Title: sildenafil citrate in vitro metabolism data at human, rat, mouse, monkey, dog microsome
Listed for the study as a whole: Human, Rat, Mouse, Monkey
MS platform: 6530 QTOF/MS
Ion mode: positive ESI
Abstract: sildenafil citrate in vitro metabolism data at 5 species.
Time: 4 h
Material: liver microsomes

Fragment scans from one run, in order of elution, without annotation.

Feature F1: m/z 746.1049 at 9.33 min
[136.0685 119]
[150.0486 107]
[176.0628 129]
[244.0703 93]
[258.0497 162]
[302.0435 999]
[303.0485 226]
[320.0573 98]
[338.0941 109]
[410.0210 123]
[424.7483 301]
[528.8605 91]
[595.0969 199]
[729.0908 96]

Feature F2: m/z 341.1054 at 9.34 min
[105.9502 256]
[126.9631 253]
[144.0839 258]
[168.9612 143]
[172.9303 233]
[174.8766 198]
[182.9263 140]
[184.8962 296]
[190.9001 125]
[202.9101 999]
[208.9337 317]
[220.9159 342]
[222.8806 156]
[262.8802 393]

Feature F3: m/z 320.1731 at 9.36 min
[100.0489 999]
[105.0713 359]
[128.8736 184]
[132.9165 169]
[152.9473 198]
[170.9161 217]
[172.9267 220]
[182.9171 521]
[182.9928 259]
[183.9115 167]
[184.0480 463]
[196.9604 197]
[202.9092 202]
[220.9238 372]

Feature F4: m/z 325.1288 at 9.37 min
[130.9607 95]
[136.0619 220]
[138.9185 100]
[140.9118 147]
[145.9727 112]
[146.9219 126]
[162.8632 177]
[176.9532 100]
[182.9081 95]
[202.9100 999]
[205.0031 100]
[207.8942 101]
[220.9169 150]
[262.8874 100]

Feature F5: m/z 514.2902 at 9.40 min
[100.0488 999]
[136.0624 523]
[210.1104 346]
[214.0737 345]
[216.9765 251]
[253.1429 241]
[274.9026 378]
[340.8640 281]
[344.8234 354]
[347.8454 570]
[358.7936 466]
[360.9380 292]
[365.9234 303]
[400.8136 460]

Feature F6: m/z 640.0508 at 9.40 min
[136.0615 999]
[137.0673 118]
[384.1314 36]
[411.1035 54]

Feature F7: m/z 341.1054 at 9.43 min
[136.9280 208]
[140.0806 179]
[144.0896 77]
[158.9515 104]
[164.9629 75]
[181.9115 176]
[191.8918 141]
[202.9071 999]
[217.0365 92]
[220.9261 209]
[234.8692 273]
[240.8775 264]
[254.8455 311]
[290.8006 100]

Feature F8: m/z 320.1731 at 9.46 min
[100.0490 247]
[140.9139 173]
[144.9336 95]
[149.0227 90]
[166.9712 192]
[169.8915 215]
[182.9096 422]
[183.9046 163]
[184.9002 97]
[186.9080 92]
[195.9135 90]
[198.9299 236]
[200.9241 263]
[202.9103 999]

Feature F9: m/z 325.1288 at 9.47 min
[114.9579 299]
[118.9205 154]
[122.9459 146]
[138.9623 446]
[152.9077 158]
[171.8651 156]
[180.9114 208]
[184.8974 225]
[202.9102 999]
[205.8132 171]
[220.9212 458]
[246.8653 361]
[262.8851 440]
[271.8560 134]

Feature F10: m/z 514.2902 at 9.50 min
[117.0608 999]
[120.0855 196]
[136.0518 225]
[155.0822 471]
[198.9409 327]
[201.1266 248]
[287.1856 385]
[322.9835 225]
[336.8458 328]
[351.7579 417]
[354.8565 250]
[404.8147 306]
[422.8073 253]
[469.7687 203]

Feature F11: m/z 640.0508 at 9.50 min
[136.0633 999]
[137.0645 136]
[185.1609 56]
[213.0784 34]
[365.0979 64]
[380.1260 43]
[408.1502 119]
[410.0424 49]
[424.9046 34]
[429.0212 47]
[474.7635 106]
[499.0547 33]
[540.3088 56]
[623.2992 78]

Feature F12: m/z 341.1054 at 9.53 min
[102.9367 93]
[113.0111 106]
[115.9549 86]
[136.9344 169]
[150.0898 79]
[154.9684 118]
[190.8511 180]
[202.9077 999]
[208.9225 86]
[218.9321 168]
[220.9228 151]
[222.8955 233]
[243.8897 173]
[246.0062 97]

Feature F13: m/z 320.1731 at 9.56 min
[100.0505 999]
[101.0580 210]
[114.9491 211]
[123.9461 222]
[132.9593 222]
[160.9059 215]
[170.9434 340]
[184.8973 134]
[199.9367 146]
[202.0166 229]
[202.9108 778]
[204.9118 135]
[220.9153 183]
[306.8358 174]

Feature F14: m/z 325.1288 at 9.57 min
[102.9428 249]
[138.9703 145]
[140.9111 118]
[147.0048 132]
[156.9521 139]
[176.9183 66]
[184.8933 236]
[200.9151 76]
[202.9096 999]
[214.8618 114]
[218.9310 84]
[220.9190 599]
[239.1122 94]
[264.8831 124]

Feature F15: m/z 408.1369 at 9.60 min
[131.0766 408]
[136.0502 841]
[137.0470 428]
[138.9870 491]
[199.0686 414]
[213.0871 469]
[220.9141 589]
[253.1023 677]
[266.0735 648]
[274.9062 457]
[281.1013 759]
[283.0898 436]
[297.0995 999]
[362.0908 392]

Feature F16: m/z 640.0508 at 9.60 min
[136.0637 999]
[137.0651 199]
[147.0710 56]
[167.0759 49]
[220.1436 351]
[330.0631 84]
[411.2093 81]
[476.8504 66]
[482.8002 35]
[483.7363 31]
[567.2412 37]

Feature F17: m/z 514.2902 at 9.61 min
[110.0659 999]
[136.0693 559]
[137.0918 522]
[137.1354 140]
[138.0213 579]
[179.1140 226]
[253.0790 169]
[277.7961 253]
[300.8944 234]
[311.0492 141]
[315.9538 104]
[334.8218 144]
[437.6839 96]
[448.1465 104]

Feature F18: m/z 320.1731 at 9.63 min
[100.0484 785]
[101.0472 279]
[104.9596 416]
[122.9388 549]
[125.0604 285]
[138.0999 250]
[156.9623 188]
[172.9372 321]
[172.9569 204]
[180.9211 386]
[182.9017 445]
[198.9251 247]
[200.9176 327]
[202.9045 999]

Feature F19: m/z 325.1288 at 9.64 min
[118.9253 128]
[136.9273 109]
[148.9440 152]
[163.1206 158]
[184.8927 181]
[186.9084 215]
[188.9222 193]
[202.9095 999]
[218.0899 134]
[220.9217 166]
[221.9313 146]
[244.8683 114]
[262.8879 248]
[264.8820 202]

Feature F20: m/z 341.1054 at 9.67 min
[123.0404 271]
[182.9415 233]
[184.9000 94]
[187.0615 394]
[190.9134 154]
[191.9466 252]
[196.9671 105]
[202.9066 999]
[206.9645 95]
[220.9231 507]
[221.1012 133]
[222.8736 141]
[231.0730 298]
[262.8736 95]

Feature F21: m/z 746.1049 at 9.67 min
[108.0421 129]
[136.0585 497]
[137.0626 119]
[150.0556 186]
[276.0724 110]
[302.0438 999]
[320.0505 179]
[321.0630 132]
[400.0226 162]
[428.0480 83]
[514.0657 70]
[536.2802 81]
[615.7449 110]
[683.9615 102]

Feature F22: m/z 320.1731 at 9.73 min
[100.0468 999]
[125.0523 334]
[130.9590 274]
[132.9072 245]
[140.9553 200]
[160.9649 505]
[183.9824 209]
[184.0112 139]
[184.9282 181]
[190.9545 423]
[201.9174 292]
[202.0209 172]
[202.9051 840]
[255.8452 135]

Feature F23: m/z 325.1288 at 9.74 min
[108.9600 179]
[114.9820 158]
[118.9258 72]
[121.0126 140]
[125.0503 99]
[144.9347 177]
[146.9340 109]
[162.9028 68]
[168.8947 94]
[174.8719 161]
[178.8990 89]
[184.9040 246]
[202.9095 999]
[220.9190 250]

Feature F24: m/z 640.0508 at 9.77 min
[125.0630 101]
[126.0565 45]
[136.0626 999]
[137.0633 84]
[287.1285 48]
[331.0686 63]
[410.0077 68]
[463.7273 74]
[466.8182 128]
[482.7766 42]
[536.7377 30]

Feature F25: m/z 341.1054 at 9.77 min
[109.9682 67]
[112.0274 73]
[118.9245 75]
[138.9152 106]
[143.9408 126]
[144.8807 243]
[157.9514 71]
[176.8933 137]
[184.8943 62]
[190.8507 118]
[202.9051 999]
[206.9394 97]
[220.9154 102]
[224.8631 64]

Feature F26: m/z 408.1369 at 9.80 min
[109.9756 320]
[136.0547 999]
[156.0550 409]
[164.0779 286]
[213.0300 353]
[214.8576 398]
[253.1062 599]
[253.8809 679]
[254.0914 398]
[262.0923 419]
[280.0690 492]
[281.1010 598]
[290.0326 437]
[336.8575 292]

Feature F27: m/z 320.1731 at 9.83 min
[100.0460 806]
[118.9171 245]
[127.9660 326]
[130.9519 425]
[140.9575 249]
[144.9157 637]
[148.9136 205]
[149.0179 455]
[172.8660 181]
[172.9119 386]
[182.9027 246]
[184.9096 230]
[202.9068 999]
[304.8380 205]

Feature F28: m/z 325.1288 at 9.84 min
[100.0457 228]
[119.0126 259]
[122.9419 173]
[127.8724 187]
[140.9568 409]
[142.0158 167]
[158.8759 164]
[184.8978 325]
[186.9092 248]
[191.1120 155]
[202.9072 999]
[220.9201 429]
[228.8650 243]
[302.8638 157]

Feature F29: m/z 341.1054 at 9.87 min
[102.9412 211]
[109.9013 132]
[128.9616 148]
[146.9385 109]
[151.9004 177]
[162.8739 202]
[162.9295 112]
[168.0201 129]
[184.8930 233]
[202.9090 999]
[209.1017 119]
[220.9213 404]
[222.9181 141]
[244.8764 109]

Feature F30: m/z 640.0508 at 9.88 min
[129.1075 64]
[136.0630 999]
[136.1179 151]
[222.9791 135]
[308.8945 70]
[507.9947 73]
[578.2147 123]

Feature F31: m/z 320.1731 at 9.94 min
[101.9690 517]
[102.9406 321]
[122.9544 415]
[133.1038 248]
[156.9278 275]
[157.0497 566]
[174.0292 290]
[177.0537 522]
[185.8940 392]
[200.9244 320]
[201.0560 319]
[202.9114 999]
[225.8752 491]
[228.8810 449]

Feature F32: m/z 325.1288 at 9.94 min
[110.9674 224]
[118.8909 127]
[138.9755 339]
[140.9498 725]
[147.9300 147]
[160.9568 105]
[168.9128 142]
[178.0808 131]
[184.8935 130]
[188.0432 255]
[202.9123 777]
[204.9124 119]
[220.9205 999]
[246.8661 171]

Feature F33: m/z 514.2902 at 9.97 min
[100.0441 999]
[103.1221 83]
[170.0183 104]
[249.0893 181]
[339.2183 93]
[341.9103 136]
[377.7690 421]
[395.7278 329]
[395.8734 235]
[416.8892 166]
[418.8919 109]
[430.7299 104]
[460.8116 92]
[478.8974 83]

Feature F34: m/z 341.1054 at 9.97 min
[112.9011 344]
[136.0606 163]
[136.9299 360]
[164.8690 148]
[164.9690 174]
[176.9561 188]
[178.8766 168]
[179.9460 126]
[184.8946 161]
[202.9075 999]
[204.9086 200]
[214.9585 134]
[220.9226 652]
[242.8846 109]

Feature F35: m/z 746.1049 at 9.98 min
[136.0593 877]
[222.0733 243]
[276.0644 220]
[302.0491 453]
[303.0467 999]
[320.0510 556]
[330.0457 316]
[400.0058 298]
[428.0285 179]
[428.3637 132]
[432.3745 446]
[445.0109 170]
[570.1845 231]
[594.0233 219]

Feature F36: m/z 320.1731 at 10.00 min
[100.0479 999]
[113.0062 415]
[122.0684 721]
[124.9406 609]
[132.9218 526]
[133.8905 965]
[140.9589 614]
[156.9522 512]
[182.9088 531]
[184.9080 847]
[190.1324 606]
[200.9217 479]
[202.9064 805]
[216.0445 677]

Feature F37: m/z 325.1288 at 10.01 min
[106.0163 87]
[125.0949 202]
[147.0423 139]
[148.9496 110]
[162.9028 107]
[169.9064 152]
[177.8743 145]
[184.9072 260]
[196.9657 80]
[202.9082 999]
[220.9128 268]
[221.8764 150]
[223.9717 191]
[244.8877 296]

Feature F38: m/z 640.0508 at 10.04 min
[136.0625 999]
[137.0658 122]
[176.9975 95]
[178.0029 90]
[209.2073 41]
[277.1001 59]
[315.0796 52]
[330.0593 44]
[334.1556 76]
[348.0579 82]
[411.0349 32]
[411.1313 121]
[428.0403 68]
[465.0846 32]

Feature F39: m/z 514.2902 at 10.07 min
[100.0427 999]
[130.0604 663]
[136.0627 726]
[162.1043 377]
[209.8900 752]
[252.1784 612]
[301.8415 578]
[311.9885 587]
[327.7458 545]
[342.8438 438]
[354.8885 362]
[367.7909 654]
[386.7852 323]
[388.7751 831]

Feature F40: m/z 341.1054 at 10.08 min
[112.9900 119]
[152.9024 91]
[154.9703 87]
[166.9563 139]
[178.9037 183]
[178.9408 298]
[179.0264 127]
[184.8956 245]
[202.9081 999]
[220.9189 317]
[224.8642 206]
[244.8756 104]
[248.9945 89]
[333.7251 88]

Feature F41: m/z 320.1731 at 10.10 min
[100.0454 999]
[135.0932 351]
[141.9644 335]
[149.0219 338]
[155.0106 284]
[161.0570 662]
[165.9150 350]
[167.0921 405]
[172.9382 347]
[183.0782 461]
[199.0725 307]
[200.9290 463]
[202.9092 875]
[207.8493 248]

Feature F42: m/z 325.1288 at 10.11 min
[107.0838 132]
[108.0428 288]
[108.9673 173]
[127.8722 100]
[136.9091 118]
[151.0668 157]
[176.9966 91]
[178.8948 120]
[184.8987 290]
[192.8908 95]
[202.9099 999]
[220.9180 702]
[233.7824 73]
[285.9847 126]

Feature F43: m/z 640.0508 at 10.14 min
[114.0525 115]
[130.1047 77]
[136.0604 999]
[137.0679 71]
[286.9194 64]
[382.9076 35]
[398.7750 37]
[410.0455 74]
[410.8888 79]
[414.7955 37]
[462.7539 79]
[475.7372 137]
[491.7397 51]
[516.0723 76]

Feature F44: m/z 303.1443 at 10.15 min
[109.9623 394]
[122.9485 553]
[138.9709 495]
[139.9669 473]
[141.0666 410]
[156.8957 437]
[158.9441 460]
[178.9673 495]
[180.9328 999]
[198.8767 439]
[200.9170 455]
[216.0325 512]
[218.9547 508]
[229.0524 634]

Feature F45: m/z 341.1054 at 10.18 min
[122.9510 175]
[124.9875 167]
[126.9553 199]
[138.9729 262]
[153.8986 158]
[180.8858 161]
[184.8993 332]
[194.8721 288]
[196.9622 401]
[202.9093 999]
[218.9362 194]
[220.9194 468]
[284.8582 193]
[338.8137 322]

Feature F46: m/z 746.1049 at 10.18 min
[108.0451 546]
[120.0821 390]
[150.0564 999]
[175.1165 515]
[204.0693 275]
[222.0755 263]
[302.0445 862]
[303.0323 490]
[320.0532 228]
[398.0027 211]
[428.0339 233]
[474.3560 213]
[530.7376 219]
[596.7912 285]

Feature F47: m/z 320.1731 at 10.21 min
[102.9369 322]
[111.0665 319]
[112.9581 270]
[113.9474 219]
[121.9576 160]
[122.9223 119]
[149.0580 174]
[160.9094 83]
[180.0559 190]
[182.0947 195]
[184.9038 66]
[189.9337 203]
[202.9066 999]
[237.9902 310]

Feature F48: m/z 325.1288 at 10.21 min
[107.0868 138]
[128.8681 90]
[133.0497 312]
[134.8941 208]
[135.0825 145]
[146.9297 178]
[150.9518 114]
[184.8963 307]
[202.9087 999]
[205.0906 166]
[220.9231 465]
[232.9615 98]
[246.8736 111]
[262.8881 116]

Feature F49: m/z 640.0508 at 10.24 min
[136.0639 999]
[137.0633 127]
[167.1194 137]
[181.0519 156]
[216.0310 54]
[297.9328 57]
[335.1677 45]
[340.1508 78]
[367.0446 70]
[377.7316 47]
[429.0351 173]
[480.0677 50]
[508.0258 123]
[573.3439 61]

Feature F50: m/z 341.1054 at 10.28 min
[119.0524 99]
[120.9548 249]
[122.9414 162]
[140.9532 89]
[142.9092 128]
[160.9376 76]
[162.9614 156]
[171.8677 85]
[200.9252 184]
[202.9064 999]
[207.0580 174]
[214.8667 90]
[218.9252 187]
[302.8316 194]

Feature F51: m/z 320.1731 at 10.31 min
[100.0501 999]
[121.0651 191]
[132.9606 203]
[140.9555 150]
[162.8967 132]
[168.8857 122]
[202.9077 373]
[205.0477 145]
[219.8702 210]
[220.9168 502]
[221.1986 146]
[240.8522 147]
[244.8938 175]
[257.0807 353]

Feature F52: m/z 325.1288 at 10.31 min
[108.9657 145]
[123.0509 126]
[130.0343 139]
[133.0085 265]
[134.9082 234]
[134.9624 223]
[155.8690 160]
[158.9045 227]
[176.9492 124]
[178.9490 129]
[184.8987 371]
[202.9114 999]
[220.9195 751]
[244.8831 229]

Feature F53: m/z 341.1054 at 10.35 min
[109.9834 79]
[145.9126 79]
[163.9397 86]
[178.8770 129]
[182.9009 103]
[184.9056 185]
[186.9129 109]
[187.0490 159]
[196.9360 96]
[202.9042 999]
[204.9102 157]
[220.9154 223]
[221.8761 132]
[243.9008 80]

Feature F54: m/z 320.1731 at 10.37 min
[100.0493 213]
[101.0549 490]
[102.9607 391]
[128.9629 219]
[150.0595 568]
[173.0613 205]
[180.9170 214]
[184.9123 197]
[195.0297 209]
[202.9107 999]
[216.0416 230]
[216.8583 155]
[220.9211 276]
[233.0347 204]

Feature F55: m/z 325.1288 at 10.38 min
[102.0230 139]
[111.9804 146]
[115.0045 259]
[140.9115 247]
[168.9938 277]
[181.9069 143]
[184.8976 421]
[202.9074 659]
[220.8462 141]
[220.9229 999]
[241.1047 136]
[244.8747 232]
[256.8524 209]
[262.8833 153]

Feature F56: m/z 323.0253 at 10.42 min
[134.0961 104]
[134.8910 220]
[150.9025 89]
[161.0595 154]
[176.9584 130]
[179.0293 100]
[184.9142 111]
[186.9151 80]
[198.9273 201]
[202.9111 999]
[203.0317 111]
[212.0810 115]
[214.8240 80]
[220.9157 99]

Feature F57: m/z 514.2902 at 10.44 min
[100.0434 387]
[117.0549 435]
[175.1120 386]
[181.0867 999]
[186.1280 511]
[235.1012 412]
[256.8530 272]
[264.1540 428]
[264.2041 222]
[367.2928 279]
[373.7937 288]
[378.8077 350]
[434.2053 174]
[474.8025 389]

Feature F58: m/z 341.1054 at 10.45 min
[100.9484 111]
[112.1083 192]
[122.9389 104]
[136.0606 127]
[138.9736 260]
[160.9160 118]
[164.8714 185]
[179.9635 120]
[202.9091 999]
[204.9178 259]
[206.8949 162]
[219.8766 142]
[220.9241 402]
[296.8905 103]

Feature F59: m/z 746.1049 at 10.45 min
[136.0601 537]
[150.0556 707]
[182.1245 327]
[202.1143 214]
[284.0310 226]
[302.0426 999]
[303.0466 304]
[320.0545 870]
[356.1605 217]
[369.1198 173]
[410.0137 365]
[509.0117 177]
[514.0430 236]
[612.6718 297]

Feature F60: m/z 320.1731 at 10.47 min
[100.0499 461]
[111.9929 356]
[121.9614 197]
[126.0659 396]
[156.8901 194]
[159.8992 144]
[183.9065 273]
[184.9085 164]
[195.0285 247]
[196.9606 280]
[200.9169 146]
[201.9221 199]
[202.9125 999]
[220.9236 353]

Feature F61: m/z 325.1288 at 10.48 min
[104.0131 196]
[132.9655 58]
[137.0990 87]
[149.9650 73]
[158.9461 65]
[160.9622 92]
[170.8643 80]
[189.9313 83]
[193.9703 107]
[202.9111 999]
[202.9648 151]
[220.8769 155]
[220.9199 415]
[237.9912 86]

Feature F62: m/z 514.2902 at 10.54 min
[117.0562 999]
[136.0621 532]
[211.1861 326]
[214.0676 303]
[261.0894 477]
[288.1480 472]
[314.8312 706]
[318.8655 526]
[376.9887 580]
[377.2010 522]
[381.7766 446]
[390.8453 272]
[404.7966 318]
[411.8219 412]

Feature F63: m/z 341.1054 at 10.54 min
[120.9553 95]
[142.9556 106]
[161.0571 59]
[164.9026 50]
[178.8669 120]
[184.8955 139]
[188.9280 135]
[189.9328 133]
[201.8701 82]
[202.9079 999]
[220.9147 366]
[242.8812 104]
[248.9860 98]
[264.8736 55]

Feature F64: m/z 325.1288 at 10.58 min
[132.0753 333]
[133.9124 326]
[134.9596 184]
[146.9234 305]
[156.0446 241]
[160.0021 240]
[184.8922 386]
[184.9164 350]
[192.8804 387]
[202.9134 999]
[204.9097 440]
[207.8937 391]
[220.9211 649]
[244.8791 545]

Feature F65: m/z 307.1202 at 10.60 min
[102.9420 185]
[113.0157 185]
[113.9632 325]
[119.0141 177]
[133.0683 219]
[148.9043 247]
[202.0240 251]
[202.9104 999]
[214.0153 279]
[217.0455 190]
[218.0607 188]
[220.9059 298]
[229.0447 301]
[244.8869 225]

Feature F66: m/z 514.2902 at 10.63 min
[100.0490 999]
[130.0657 481]
[214.0690 310]
[234.1544 263]
[236.8406 159]
[251.9839 466]
[286.9105 152]
[312.8647 199]
[318.9583 547]
[325.2054 236]
[336.8465 500]
[396.7336 220]
[412.7603 206]
[417.7842 150]

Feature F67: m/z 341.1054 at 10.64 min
[121.0609 151]
[138.9585 109]
[140.9075 90]
[166.9420 130]
[169.9105 63]
[176.8763 122]
[184.8988 121]
[191.0075 120]
[202.9097 999]
[204.8910 63]
[220.8731 167]
[220.9179 522]
[229.0097 111]
[264.8781 277]

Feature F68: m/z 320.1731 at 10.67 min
[100.0490 927]
[100.9189 245]
[118.9147 332]
[120.9560 999]
[125.0661 501]
[156.0553 240]
[158.9566 495]
[159.8984 287]
[171.0332 252]
[202.9074 509]
[203.0277 275]
[220.9154 587]
[228.8881 276]
[245.8801 401]

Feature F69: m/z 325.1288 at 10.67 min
[118.9192 685]
[131.9521 159]
[132.9424 210]
[139.9715 154]
[140.9532 207]
[149.0113 172]
[151.9073 303]
[156.9624 225]
[164.8692 159]
[171.8636 300]
[202.9126 999]
[214.8630 217]
[220.9200 543]
[225.0857 204]

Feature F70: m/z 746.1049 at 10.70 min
[150.0545 605]
[162.0389 504]
[276.0639 210]
[302.0456 999]
[303.0529 234]
[320.0575 208]
[354.0209 237]
[410.0387 134]
[417.9252 178]
[466.2386 240]
[502.8904 109]
[516.9026 128]
[659.1251 163]
[712.7499 270]

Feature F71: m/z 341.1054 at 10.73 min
[119.0728 131]
[122.9479 293]
[128.9608 202]
[163.9243 145]
[175.0211 118]
[182.9845 254]
[183.9093 132]
[184.8857 243]
[187.9509 149]
[202.9084 999]
[204.9033 433]
[209.1262 329]
[220.9200 639]
[244.8717 388]

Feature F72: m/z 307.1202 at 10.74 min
[103.9512 346]
[128.9385 181]
[132.9336 192]
[134.9684 215]
[137.0917 163]
[140.9526 585]
[142.9644 159]
[180.0629 668]
[202.9087 999]
[204.8146 404]
[209.9044 300]
[214.0303 293]
[229.0429 163]
[238.8718 174]

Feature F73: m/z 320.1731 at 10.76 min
[100.0488 999]
[102.9772 293]
[105.0144 408]
[135.9883 604]
[144.9153 313]
[152.9010 336]
[162.0417 252]
[168.9033 232]
[184.8978 986]
[199.0367 350]
[202.9091 947]
[220.9189 494]
[223.9972 439]
[312.7908 259]

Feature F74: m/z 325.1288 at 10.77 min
[112.1151 91]
[127.9290 217]
[136.0556 63]
[150.9181 48]
[163.0368 90]
[182.9586 54]
[184.8983 112]
[192.8906 77]
[200.9205 231]
[202.9074 999]
[208.9312 114]
[232.8641 64]
[239.8826 65]
[242.9089 62]

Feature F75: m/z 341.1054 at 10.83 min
[166.9062 166]
[178.9075 167]
[184.8926 294]
[197.9356 133]
[202.9111 999]
[204.9115 69]
[205.0168 73]
[206.9350 154]
[220.9201 435]
[223.8977 129]
[223.9494 93]
[228.8741 91]
[233.9336 103]
[312.8416 127]

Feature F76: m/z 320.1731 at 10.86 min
[104.9383 232]
[107.0529 398]
[115.0529 251]
[118.9210 225]
[136.9261 253]
[140.9853 463]
[149.0236 516]
[172.9757 234]
[186.8825 469]
[191.0013 248]
[198.9329 337]
[200.9129 231]
[202.9125 999]
[240.8486 320]

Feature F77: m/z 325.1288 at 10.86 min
[120.9526 104]
[134.0984 155]
[153.8702 128]
[160.0349 158]
[172.9104 147]
[174.8757 81]
[184.9189 161]
[193.9051 79]
[200.9193 85]
[202.9100 999]
[204.8911 71]
[220.9229 603]
[232.9359 118]
[264.8743 111]

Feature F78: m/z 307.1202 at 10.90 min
[105.0719 301]
[125.0690 497]
[131.0822 735]
[152.8989 392]
[174.0284 361]
[178.0322 455]
[184.8882 288]
[189.0542 287]
[202.9072 999]
[214.0385 492]
[214.8529 449]
[217.0524 688]
[229.0535 556]
[244.8828 490]

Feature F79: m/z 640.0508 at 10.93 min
[130.0511 167]
[136.0633 999]
[273.0073 137]
[329.0735 59]
[410.0069 108]
[444.4672 55]
[464.7508 57]
[478.4344 250]
[508.0067 65]
[529.1595 75]
[531.8063 89]
[590.3577 76]
[602.3790 41]
[616.7724 70]

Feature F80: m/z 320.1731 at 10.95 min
[100.0477 758]
[118.0630 249]
[128.9421 382]
[131.1179 311]
[138.9585 410]
[148.0376 272]
[159.9108 227]
[184.9013 266]
[186.9137 265]
[193.1189 205]
[201.9209 205]
[202.9069 999]
[207.9208 331]
[220.9176 271]

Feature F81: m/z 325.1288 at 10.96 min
[107.0844 121]
[127.8667 116]
[140.9572 246]
[147.9680 95]
[156.8628 103]
[157.9135 82]
[173.0938 178]
[182.9049 141]
[184.8925 97]
[202.9073 999]
[204.9115 104]
[214.8570 232]
[220.9220 495]
[244.8682 141]

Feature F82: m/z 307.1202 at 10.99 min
[112.9669 377]
[128.9577 387]
[134.0546 570]
[140.9552 729]
[141.9055 626]
[158.0404 341]
[161.0611 687]
[173.9171 351]
[175.0376 360]
[184.8970 359]
[202.9093 794]
[209.0891 316]
[229.0546 999]
[230.0551 351]

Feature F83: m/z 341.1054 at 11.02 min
[163.9035 913]
[184.8967 682]
[189.0211 340]
[198.8903 263]
[202.9083 813]
[214.8615 382]
[220.9195 861]
[242.8562 440]
[242.9226 999]
[260.8273 631]
[262.8760 674]
[264.8753 797]
[300.7411 260]
[324.8244 322]

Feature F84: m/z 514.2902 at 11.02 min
[100.0463 908]
[109.0440 542]
[117.0538 579]
[136.0875 543]
[145.0713 276]
[159.0938 276]
[228.1326 529]
[228.8976 999]
[254.1768 517]
[271.1591 407]
[275.1302 412]
[285.1657 914]
[373.8150 849]
[376.8386 766]

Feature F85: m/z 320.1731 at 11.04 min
[100.0489 999]
[101.9232 207]
[102.9401 149]
[108.9556 128]
[125.0561 104]
[131.0079 214]
[142.8876 231]
[156.9651 256]
[161.0968 114]
[178.9555 119]
[196.9537 97]
[202.9081 579]
[220.9166 141]
[254.8474 130]

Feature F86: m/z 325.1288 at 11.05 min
[100.9267 112]
[108.9605 122]
[113.0614 344]
[128.8707 119]
[138.9637 115]
[140.9512 127]
[165.0690 147]
[180.8896 182]
[180.9329 119]
[191.9229 101]
[202.9090 999]
[220.8728 144]
[220.9172 130]
[244.8759 119]

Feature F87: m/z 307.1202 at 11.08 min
[118.0386 560]
[131.8847 291]
[134.8842 384]
[145.0278 340]
[153.0907 324]
[156.0590 548]
[166.9440 322]
[184.9051 532]
[191.0670 496]
[199.0742 769]
[202.9095 999]
[217.0391 525]
[220.9218 645]
[230.0511 312]

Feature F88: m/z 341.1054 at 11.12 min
[110.0944 181]
[136.9321 411]
[144.9344 291]
[155.1001 199]
[158.9394 417]
[166.9753 319]
[170.9440 253]
[180.9287 316]
[184.9025 169]
[190.9273 352]
[191.0920 235]
[202.9086 999]
[203.8694 275]
[220.9235 209]

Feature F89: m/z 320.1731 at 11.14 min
[100.0440 303]
[119.0363 270]
[140.9578 318]
[153.0497 535]
[155.0270 462]
[174.8632 381]
[175.8708 717]
[177.0514 534]
[183.9118 298]
[184.8927 236]
[202.9116 999]
[216.9203 595]
[220.9185 245]
[229.0472 194]

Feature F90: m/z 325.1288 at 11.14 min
[100.9658 239]
[114.9789 195]
[138.9127 152]
[140.9094 156]
[140.9474 126]
[149.0289 176]
[170.9196 184]
[182.9591 226]
[186.9143 175]
[190.9180 220]
[194.8649 469]
[196.9630 223]
[202.9062 999]
[204.8927 128]

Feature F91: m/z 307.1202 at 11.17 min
[108.9641 229]
[112.9711 201]
[133.0652 198]
[146.0329 167]
[161.8345 159]
[162.0651 172]
[174.0313 331]
[175.0928 171]
[178.8799 193]
[184.8964 305]
[202.9126 999]
[204.9301 192]
[217.0496 510]
[229.0522 926]
